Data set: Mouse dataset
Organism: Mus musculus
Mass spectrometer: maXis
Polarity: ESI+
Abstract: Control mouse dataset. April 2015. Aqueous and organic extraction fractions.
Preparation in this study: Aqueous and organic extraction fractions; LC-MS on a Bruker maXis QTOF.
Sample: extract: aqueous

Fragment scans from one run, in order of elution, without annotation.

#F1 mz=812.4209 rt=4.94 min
104.0519/38
120.0783/51
129.0989/95
136.0764/79
157.1028/40
159.0925/56
199.1786/50
201.1204/50
212.1010/40
215.1404/86
228.1361/42
243.1346/43
244.0866/51
278.1514/46
289.0873/37
336.1816/39
360.1880/38
373.1837/42
414.2138/38
486.2159/51
529.2903/42
812.4178/100

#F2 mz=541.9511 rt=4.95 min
104.0532/21
110.0717/19
120.0801/49
129.1014/66
130.0839/36
136.0743/100
147.1136/43
148.0033/24
150.0000/21
159.0919/26
167.0815/24
187.1439/26
201.1213/58
215.1374/27
226.1179/21
227.1736/22
229.1158/42
230.1150/21
235.1125/19
277.1516/23
278.1521/31
504.2727/21

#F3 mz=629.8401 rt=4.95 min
104.0506/58
110.0715/39
120.0803/44
136.0773/37
155.0802/27
159.0919/41
173.1284/38
183.1123/50
195.1059/28
199.1770/31
200.1400/25
201.1214/100
211.1423/37
213.0884/46
314.2081/31
357.2091/28
370.1877/29
440.2166/45
441.2003/30
464.2550/30
464.7668/33
598.3522/26

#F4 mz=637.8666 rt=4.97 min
136.0751/19
159.0914/7
171.1490/12
175.1184/13
185.1642/7
199.1437/12
199.1805/76
200.1832/10
213.1583/9
227.1752/100
228.1776/12
235.1432/6
256.1427/10
263.1371/6
284.1393/12
312.2264/6
326.2434/32
344.1820/11
387.1965/6
404.2236/7
425.3113/6
590.3026/7

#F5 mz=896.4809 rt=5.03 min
136.0772/39
199.1788/79
215.1367/29
227.1743/100
233.1270/43
261.1223/58
326.2410/56
360.1902/60
424.1851/34
425.3104/34
462.2663/29
480.2753/33
491.2828/61
538.2786/37
637.8638/43
638.3566/63
638.8633/28
640.3158/38
687.3513/76
688.3605/44
765.3746/34
850.4246/48

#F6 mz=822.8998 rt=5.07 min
155.0782/30
174.0569/56
199.1050/30
201.1208/35
245.0736/49
284.1208/39
316.1482/50
418.1245/41
435.2404/27
480.2830/31
486.2559/79
517.1844/35
518.2092/25
520.2676/31
538.2827/27
554.2455/28
600.2322/25
640.3823/43
663.3478/32
776.4153/42
820.4673/32
822.9025/100

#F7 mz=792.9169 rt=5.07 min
126.0214/55
148.0033/20
319.2417/22
337.2494/54
338.2529/23
355.2633/42
462.2654/84
463.2702/32
480.2756/100
481.2775/28
484.2409/15
500.2119/62
501.2183/25
502.2587/16
518.2218/53
519.2289/19
520.2295/12
520.2681/23
536.2358/31
537.2321/14
538.2787/38
539.2919/14

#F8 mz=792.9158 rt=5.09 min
126.0208/47
148.0031/11
159.1140/11
199.1464/11
337.2521/34
338.2543/11
355.2613/25
356.2657/11
450.2634/12
462.2663/83
463.2681/18
480.2759/100
481.2796/42
500.2116/55
501.2159/20
502.2593/14
503.2587/15
518.2249/53
519.2255/13
520.2673/21
536.2346/29
538.2783/25

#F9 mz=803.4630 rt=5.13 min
120.0805/41
167.0805/36
171.1125/32
185.0903/33
213.1594/23
280.1658/58
298.1759/100
314.1453/23
332.1569/31
337.2538/37
369.2504/25
397.2431/42
462.2678/24
480.2755/44
486.2910/82
487.2941/32
502.2619/23
597.3365/56
615.3445/27
633.3581/33
714.4163/47
803.4541/25

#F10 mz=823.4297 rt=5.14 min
120.0809/17
171.1109/28
181.0958/61
182.1025/18
214.1201/50
227.1020/17
280.1649/90
281.1737/18
298.1737/41
394.2077/91
395.2045/53
412.2187/59
445.2395/30
462.2662/17
480.2690/24
493.2757/100
494.2726/29
511.2843/41
610.3194/99
611.3316/40
658.3470/35
823.4263/28

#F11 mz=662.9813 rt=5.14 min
110.0687/55
119.0808/48
120.0799/66
136.0751/69
157.1013/34
172.1150/48
185.1631/34
195.0785/88
202.1188/51
212.1029/40
217.1322/43
230.1115/100
261.1587/39
294.1817/36
314.1337/73
374.1151/33
431.2364/48
443.1852/35
462.2651/46
518.2761/54
519.2723/37
572.2149/60

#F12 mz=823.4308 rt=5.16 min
120.0822/38
136.0740/46
181.0977/31
214.1178/46
217.1383/100
242.1134/32
280.1667/64
313.1528/38
316.1679/61
394.2067/74
395.2118/36
412.2171/30
476.2387/29
493.2704/82
494.2716/42
511.2863/33
538.2761/29
552.2219/34
589.3182/37
610.3254/88
658.3554/29
823.4283/30
